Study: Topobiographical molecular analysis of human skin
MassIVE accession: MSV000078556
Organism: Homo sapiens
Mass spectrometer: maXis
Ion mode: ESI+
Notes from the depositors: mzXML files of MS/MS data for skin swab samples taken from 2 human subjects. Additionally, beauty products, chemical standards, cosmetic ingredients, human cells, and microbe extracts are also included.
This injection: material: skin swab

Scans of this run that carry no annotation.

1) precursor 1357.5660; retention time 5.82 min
M/Z,RA
131.0854,64
179.0839,76
180.0963,67
221.1124,76
234.1290,64
245.1339,76
269.1465,64
300.1936,73
320.1529,67
342.2204,64
373.2088,67
412.2216,70
479.2233,76
495.2670,76
583.3329,70
676.3481,70
817.3804,76
937.4400,76
1057.4473,67
1119.4608,122
1177.4924,125
1178.4854,172
1179.5135,82
1237.5204,256
1238.5306,114
1239.4941,67
1240.5583,70
1297.3937,67
1297.5441,248
1298.5475,114
1299.5585,151
1353.6281,87
1354.5884,93
1354.6713,67
1355.6294,79
1357.5647,999

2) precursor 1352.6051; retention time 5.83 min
M/Z,RA
104.1094,263
167.0930,318
169.0517,296
179.0865,252
211.1346,274
214.1323,252
231.1421,252
245.1620,241
248.1438,252
267.1140,252
291.1618,241
297.1630,241
299.1852,450
317.1929,274
318.1568,263
337.0980,241
337.2002,285
357.1765,252
419.2263,241
441.0829,241
545.1468,285
556.3023,483
593.2133,263
615.3279,362
675.3616,274
676.3454,417
714.2970,263
937.4030,340
997.4504,274
1057.4674,340
1177.4910,494
1237.5327,472
1297.5463,527
1298.5311,560
1299.5391,263
1352.6147,999

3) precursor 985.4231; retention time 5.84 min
M/Z,RA
115.0549,99
129.0687,116
145.1051,116
155.0891,99
167.0844,157
182.1030,116
183.1192,161
184.0721,136
186.1279,103
195.1142,231
197.1300,120
229.1304,111
231.1240,103
232.0589,120
232.1223,111
356.1778,107
363.2252,140
365.1297,120
385.2025,128
423.2513,182
442.6962,107
459.2586,120
496.3360,182
504.8303,103
543.2917,111
565.2752,120
607.1090,111
625.2975,202
626.2812,132
631.0302,107
671.4490,124
685.3116,206
686.3226,136
745.3433,128
865.3655,116
985.4211,999

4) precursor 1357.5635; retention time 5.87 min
M/Z,RA
109.0699,111
129.0696,102
145.1036,107
183.1131,94
199.1056,98
209.1029,98
209.1547,98
243.1459,98
245.1309,98
245.1651,115
249.1251,102
259.1432,111
263.0818,111
271.1465,94
286.1828,102
333.1891,94
349.2219,98
417.2665,107
513.2976,124
735.3730,154
736.3730,111
845.4675,94
997.4256,124
1058.4951,162
1117.4832,192
1118.5071,205
1177.5060,188
1178.5073,171
1179.5022,98
1237.5227,248
1238.5186,137
1239.5547,107
1297.5421,312
1298.5529,201
1299.5447,154
1357.5654,999

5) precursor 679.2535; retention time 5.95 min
M/Z,RA
121.0641,46
193.1059,43
249.8693,41
250.2246,41
265.1723,48
280.9200,43
335.2163,64
337.1035,912
338.1048,299
364.2602,43
365.1339,999
366.1393,261
372.9822,43
381.1964,82
411.2251,43
450.3252,44
462.2159,46
469.3299,50
471.2528,41
540.3529,46
583.3568,46
620.3826,43
676.2180,43

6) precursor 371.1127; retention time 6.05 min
M/Z,RA
105.0331,984
106.0364,130
163.0742,999
164.0783,112
190.9927,42
209.0206,46
235.0031,73
236.0024,51
237.0050,42
261.0284,42
279.2298,41
283.2653,46
309.0909,120
319.0155,41
359.0482,42
368.1453,52
369.1120,77
369.1423,69
371.1151,538

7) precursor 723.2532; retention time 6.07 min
M/Z,RA
381.1087,999
382.1113,145
383.1111,105

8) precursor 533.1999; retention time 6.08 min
M/Z,RA
105.0327,153
163.0742,101
362.1269,999
363.1283,130
381.0988,87
399.1104,100
503.1358,136
504.1399,41

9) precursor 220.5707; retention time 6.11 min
M/Z,RA
96.9950,91
105.0328,778
106.0351,164
107.0405,67
149.9865,58
150.9779,73
160.9909,109
162.9961,58
163.0742,459
164.0741,128
165.0790,70
178.9995,158
183.0271,58
191.0573,137
197.0105,191
198.0158,58
198.0438,61
200.0620,88
201.0686,82
209.0640,999
210.0643,70
211.1260,64
215.0197,134
216.0751,100
218.0677,222

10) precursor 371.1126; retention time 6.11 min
M/Z,RA
105.0325,823
106.0358,77
123.0434,35
156.0087,35
163.0738,768
164.0778,96
165.0790,56
191.0137,34
205.0114,34
221.0027,35
252.0078,37
255.0310,44
270.0051,34
295.0408,49
297.0403,37
309.0933,130
310.0988,38
310.3224,40
311.1049,34
313.0592,64
317.0053,47
319.1648,41
335.2811,37
339.0282,35
353.2706,69
356.2760,50
368.1459,62
369.1141,93
371.1123,999

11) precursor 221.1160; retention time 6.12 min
M/Z,RA
95.0875,116
105.0321,999
106.0335,161
117.0037,132
120.0796,107
150.9832,169
160.9856,95
163.0750,578
164.0765,136
165.0765,83
165.9896,91
179.0002,132
191.0587,95
197.0137,334
215.0205,446
219.0215,62

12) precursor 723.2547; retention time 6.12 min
M/Z,RA
381.1090,999
382.1125,226
383.1077,124

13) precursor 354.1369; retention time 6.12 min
M/Z,RA
105.0323,465
131.0900,53
163.0729,85
164.0766,50
175.1497,55
266.2353,66
279.2431,53
285.0572,63
293.1195,61
294.1167,55
303.0734,79
335.2951,53
354.1356,999

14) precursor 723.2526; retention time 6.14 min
M/Z,RA
381.1093,999
382.1134,220
383.1125,120
384.1131,69

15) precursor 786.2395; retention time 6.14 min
M/Z,RA
102.0622,92
105.0336,164
141.0914,75
151.0743,85
161.1282,85
163.0753,75
163.1128,89
197.0134,160
203.1258,82
207.1266,78
211.1490,85
221.1270,78
241.0329,75
245.0498,75
249.0402,92
255.0562,85
313.2668,85
340.0704,185
399.1149,135
399.6917,89
443.7346,107
444.0920,853
445.0965,306
445.3072,114
446.0991,100
446.7334,82
448.7316,114
449.1048,85
462.1045,999
463.1066,156
464.1109,171
466.1049,135
607.8632,78
696.2818,78
712.4063,78
786.2434,153

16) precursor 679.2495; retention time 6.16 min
M/Z,RA
337.1038,357
337.2035,71
338.1060,107
365.1338,999
366.1364,255
367.1392,43

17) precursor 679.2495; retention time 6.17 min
M/Z,RA
337.1035,493
338.1053,139
365.1341,999
366.1384,239

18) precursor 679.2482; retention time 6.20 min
M/Z,RA
337.1036,460
338.1049,80
365.1349,999
366.1392,202

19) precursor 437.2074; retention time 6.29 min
M/Z,RA
149.0310,23
160.9894,24
186.0061,40
195.0118,46
204.0258,24
204.9795,66
207.0008,24
222.9879,63
223.0380,23
241.0004,64
251.0680,45
253.0714,34
259.0076,31
265.0721,26
271.0892,45
279.0534,42
279.0934,42
280.0585,26
283.0753,31
283.2621,30
297.0612,111
297.0910,30
298.0703,47
298.1371,23
300.1452,38
301.1402,26
307.1337,88
313.0278,24
318.6533,23
340.3158,23
353.1293,24
389.0244,31
409.1855,29
421.2190,32
421.3455,23
437.2065,999

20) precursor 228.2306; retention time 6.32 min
M/Z,RA
102.0924,35
105.0342,35
107.0816,32
109.1018,51
114.9697,35
125.0938,51
130.1223,29
135.0761,33
139.9909,30
142.0733,30
145.1012,30
145.9295,57
150.0595,33
163.9403,29
185.1338,33
191.1137,32
193.1640,30
198.1110,30
204.9608,38
209.1490,30
211.1203,32
225.1663,37
226.0545,33
228.2303,999

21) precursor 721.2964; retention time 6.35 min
M/Z,RA
147.1102,67
161.1030,82
165.1301,85
183.1024,79
184.0696,131
187.1138,76
189.0087,67
191.1164,67
205.1031,64
223.1303,73
283.1583,70
315.1144,64
319.0582,73
319.2287,64
365.1345,614
366.1365,207
368.1486,67
369.2289,67
378.1877,73
379.1489,999
379.2207,64
380.1537,152
387.2382,88
407.2716,85
415.2276,76
451.3174,64
479.2349,76
547.3448,73
555.1683,70
565.3328,76
624.3209,76
701.3699,67
703.8678,82
705.4775,99
709.3959,64
718.4585,111

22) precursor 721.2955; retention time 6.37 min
M/Z,RA
105.0323,51
108.0528,51
119.0492,58
135.0784,51
143.0893,51
151.1086,49
177.0899,114
184.0991,58
201.1128,65
214.1148,74
227.1352,58
231.1572,51
239.1231,60
247.2052,49
258.1583,51
291.2037,51
343.1700,54
365.1338,999
366.1358,210
367.1488,78
375.2472,54
379.1496,921
380.1533,250
405.2559,51
419.1883,58
441.3000,51
462.9728,65
495.2895,67
511.7465,51
542.2567,51
621.3677,49
705.4673,51
706.4722,109
719.3035,51
719.3562,58
719.4388,100

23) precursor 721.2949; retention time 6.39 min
M/Z,RA
105.0353,67
105.0728,59
109.1010,62
117.0682,59
121.0648,114
141.1104,55
151.1086,57
159.0529,57
167.1109,79
171.1078,64
177.0874,77
184.0681,62
223.1362,59
273.1815,62
365.1346,694
366.1349,129
366.1751,57
367.1446,82
376.2530,114
378.8877,67
379.0890,59
379.1490,999
380.1525,483
381.1626,79
394.7349,59
409.2157,57
474.3135,59
531.3618,57
540.4315,59
560.8790,74
619.4520,64
678.2694,57
697.3527,62
705.4775,92
717.4810,72
719.4417,59

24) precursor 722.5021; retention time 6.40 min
M/Z,RA
97.0968,74
124.9972,112
133.0869,95
141.1135,68
149.0992,68
181.1918,65
184.0731,269
211.1374,68
247.2050,136
247.2395,95
260.1489,74
262.1891,74
266.2773,65
295.2297,74
301.1312,68
319.2305,80
365.1336,816
366.1352,192
368.1407,65
369.2172,74
371.2064,100
379.0656,68
379.1490,999
380.1519,364
419.1691,100
519.3480,80
560.3421,68
572.7689,74
579.3395,80
611.5942,89
635.3773,71
704.4106,83
705.4803,74
706.4762,77
720.4534,133
722.4987,497

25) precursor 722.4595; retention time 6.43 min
M/Z,RA
97.1007,77
124.9956,169
141.1104,92
161.0954,77
184.0713,698
185.0958,81
225.0379,92
227.1264,81
247.1957,77
303.1909,77
309.2095,81
337.2257,84
339.2440,92
365.1341,691
365.2359,77
379.1492,999
380.1545,466
381.1574,114
382.1143,77
411.2371,77
431.3538,77
463.3021,84
513.2495,99
535.3270,84
543.3100,81
554.3672,81
562.8157,99
579.2487,77
667.4445,129
668.3900,92
680.3085,81
692.4575,92
694.4470,84
720.3778,107
720.4438,386
722.4588,628

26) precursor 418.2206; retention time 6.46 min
M/Z,RA
105.0332,232
106.0378,49
163.0743,999
164.0771,174
247.2427,44
272.1575,78

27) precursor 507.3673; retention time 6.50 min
M/Z,RA
125.0991,95
127.1142,88
177.1095,231
178.1141,172
183.1346,84
266.2093,91
287.1859,91
310.1017,88
320.1813,88
323.2266,88
333.1902,88
339.2909,105
370.7317,88
401.1957,88
406.2570,88
418.2417,88
423.1350,140
424.3602,231
429.3151,442
430.3289,112
455.3513,116
473.3644,112
479.3277,84
498.8567,277
499.3536,312
499.4973,154
499.8583,235
501.3315,515
501.8358,154
504.6962,95
505.8621,214
507.3671,999

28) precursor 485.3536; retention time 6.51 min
M/Z,RA
89.0581,64
133.0844,176
221.1390,85
232.1273,105
283.1720,146
298.1638,96
299.2540,82
313.7477,110
317.0761,73
371.2257,78
375.1971,96
384.2350,130
392.7475,274
393.2668,64
395.2244,80
395.7270,98
401.1715,85
416.2558,64
419.1791,119
437.1845,75
442.1984,121
465.3702,140
466.3361,69
466.3841,123
469.3391,73
476.8393,677
477.3408,485
477.8459,91
478.3420,75
479.3210,293
479.8156,304
482.4060,414
483.3633,121
483.4036,201
483.8469,441
485.3512,999

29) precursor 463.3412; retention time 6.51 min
M/Z,RA
133.0876,192
169.1914,97
175.0994,81
177.1123,187
213.2226,99
221.1379,133
232.1332,70
252.1751,61
254.1411,70
272.1917,63
276.1541,90
295.6912,68
362.2186,92
362.7254,110
370.7318,92
371.2321,158
373.2099,201
425.3220,72
445.3104,83
453.3226,86
454.8280,999
455.3277,345
455.8280,165
457.3041,363
457.8025,309
458.3046,61
461.2836,97
461.8378,129
463.3420,451

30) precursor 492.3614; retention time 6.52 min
M/Z,RA
82.9579,91
133.0861,197
135.1164,91
161.0576,142
175.1478,111
196.1291,107
254.1427,107
257.0701,115
257.1530,99
271.1660,99
290.7277,91
305.2161,91
314.2397,91
342.7612,107
348.6907,122
384.2315,107
392.7480,99
393.2550,111
395.2209,233
395.7270,99
408.7896,111
409.3083,95
409.7998,95
455.3513,126
457.3687,99
458.2834,126
475.3417,130
483.8496,999
484.3526,344
485.3309,99
486.3207,434
486.8246,249
487.3597,107
490.3102,146
490.3814,95
492.3622,897

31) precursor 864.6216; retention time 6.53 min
M/Z,RA
112.9893,40
117.0924,51
133.0797,38
137.0984,40
171.0715,40
175.0916,44
235.2011,38
261.1826,42
292.1906,40
303.1046,42
307.1713,63
319.2749,38
379.1859,44
401.1599,46
402.1521,44
421.2805,40
433.3609,40
441.2667,105
450.2072,40
476.2033,38
504.7320,38
541.3749,38
553.2632,38
559.1148,38
586.2994,38
617.0644,50
651.3735,44
680.3423,40
712.5394,44
773.6104,42
836.4272,38
847.6060,103
850.5701,44
861.6225,46
862.6166,101
864.6238,999

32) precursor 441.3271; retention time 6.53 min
M/Z,RA
210.1214,104
211.1173,97
227.2444,93
232.1297,126
254.1427,190
284.2723,93
289.1603,126
295.6878,172
301.2728,158
335.1771,101
340.2060,158
340.7103,176
343.2657,101
343.7890,101
348.7231,155
349.2228,155
351.2031,273
351.7002,101
377.2120,144
388.2560,97
421.3516,305
422.3549,187
424.3081,133
428.2668,93
432.8154,999
433.3172,496
433.8219,230
435.2937,492
435.7951,439
438.3873,119
439.2601,144
439.3699,205
439.8225,119
441.3219,801

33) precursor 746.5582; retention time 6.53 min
M/Z,RA
95.0895,73
97.0988,62
105.0739,68
109.0969,56
111.0828,68
131.0809,68
131.1218,62
133.0901,116
141.0679,65
141.1624,62
151.1086,59
163.1154,68
170.1003,71
177.0887,62
184.0737,65
195.1225,59
200.0353,62
227.1695,56
251.1974,65
260.0657,73
265.1626,56
291.1686,59
331.1852,62
355.2816,59
407.2876,82
414.2707,62
435.2773,65
483.3670,181
506.3144,79
588.6028,73
650.4807,59
717.1055,68
729.5347,155
730.5350,96
744.3943,96
746.5599,999

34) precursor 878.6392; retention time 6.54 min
M/Z,RA
109.1073,31
117.0919,31
127.1501,30
133.0827,47
161.1131,30
173.1267,30
221.1538,42
245.0686,39
245.1340,30
259.2039,30
279.0538,36
283.1571,31
301.1003,41
303.1149,30
309.1865,36
313.2044,31
315.3026,33
319.1754,30
321.1106,42
344.2278,31
386.1044,30
397.2472,31
398.2583,31
417.2178,31
421.7621,30
521.1396,34
565.7535,37
602.2153,33
629.8421,33
701.3487,33
751.9601,33
841.3737,33
861.6193,92
862.6129,108
875.4816,37
878.6439,999

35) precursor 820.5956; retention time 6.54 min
M/Z,RA
125.0049,24
133.0839,34
135.0784,20
141.1080,18
168.1018,18
177.1110,31
187.0757,18
205.1411,18
211.1520,19
231.1996,21
236.9545,21
283.0233,18
302.2744,24
309.1923,19
360.2152,18
377.2564,18
424.2196,18
427.1443,18
427.9318,18
439.0268,18
586.2706,20
590.9639,20
626.9117,24
635.3837,24
645.3593,20
646.4507,20
763.4141,20
803.5771,118
804.5725,54
805.5789,57
810.1470,20
816.4576,20
817.5159,31
817.5833,29
818.5848,31
820.5979,999

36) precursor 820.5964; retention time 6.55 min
M/Z,RA
117.0919,28
131.0831,27
133.0885,46
147.0764,24
153.1094,21
163.1104,28
184.0775,23
239.1447,25
262.0863,25
265.1723,27
269.1531,28
271.2578,22
353.2149,41
401.9448,22
427.1520,35
468.1893,24
480.3033,22
485.3013,28
530.3159,29
574.9028,22
635.3677,49
663.3574,28
690.0063,28
782.4778,22
788.4373,22
800.7805,22
803.5698,75
804.5749,34
805.5416,23
805.5790,22
817.4138,41
817.5013,24
817.5885,48
818.5760,53
818.6072,38
820.5974,999

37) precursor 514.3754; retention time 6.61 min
M/Z,RA
133.0851,185
151.0938,48
155.0961,43
177.1127,62
208.1310,51
221.1338,70
240.1448,46
254.1395,62
295.2185,58
315.2874,57
327.2053,45
342.7693,43
343.2567,50
354.2367,50
406.2505,43
414.7587,190
417.2361,79
417.7325,43
471.9435,55
495.3846,187
502.0153,57
505.8614,743
506.3629,306
506.8626,146
507.3592,45
508.3438,213
508.8431,118
509.3428,45
511.2327,50
512.2379,53
512.4125,568
514.3765,999

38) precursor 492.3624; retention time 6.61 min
M/Z,RA
113.1309,31
117.0906,43
124.0774,34
127.1501,31
133.0840,69
177.1102,42
188.1022,46
189.1644,31
199.1232,31
221.1419,31
254.1392,33
269.1660,32
274.1726,33
289.1603,40
295.6877,32
301.2175,32
312.7400,31
317.6994,69
333.1966,46
384.2341,67
392.7489,159
393.2481,68
395.2206,40
415.2655,42
442.2903,31
475.3304,49
483.8491,487
484.3493,318
484.8515,114
485.3545,65
486.3249,338
486.8294,235
487.3379,57
489.3748,74
490.3212,43
492.3614,999

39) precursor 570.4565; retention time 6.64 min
M/Z,RA
109.0989,30
133.0848,77
177.1111,100
183.2089,48
221.1410,47
227.2322,32
239.1538,25
266.1679,43
284.1414,24
309.1896,57
315.2883,62
316.2860,30
327.1928,25
353.2130,51
355.1578,24
361.2120,24
371.2243,228
372.2294,42
428.2995,24
465.3607,27
509.4058,41
553.4288,565
554.4309,178
555.4302,63
568.4389,26
570.4543,999

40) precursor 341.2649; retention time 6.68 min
M/Z,RA
105.0331,175
163.0742,583
164.0785,24
181.0385,35
309.2411,26
339.1082,39
341.2648,999
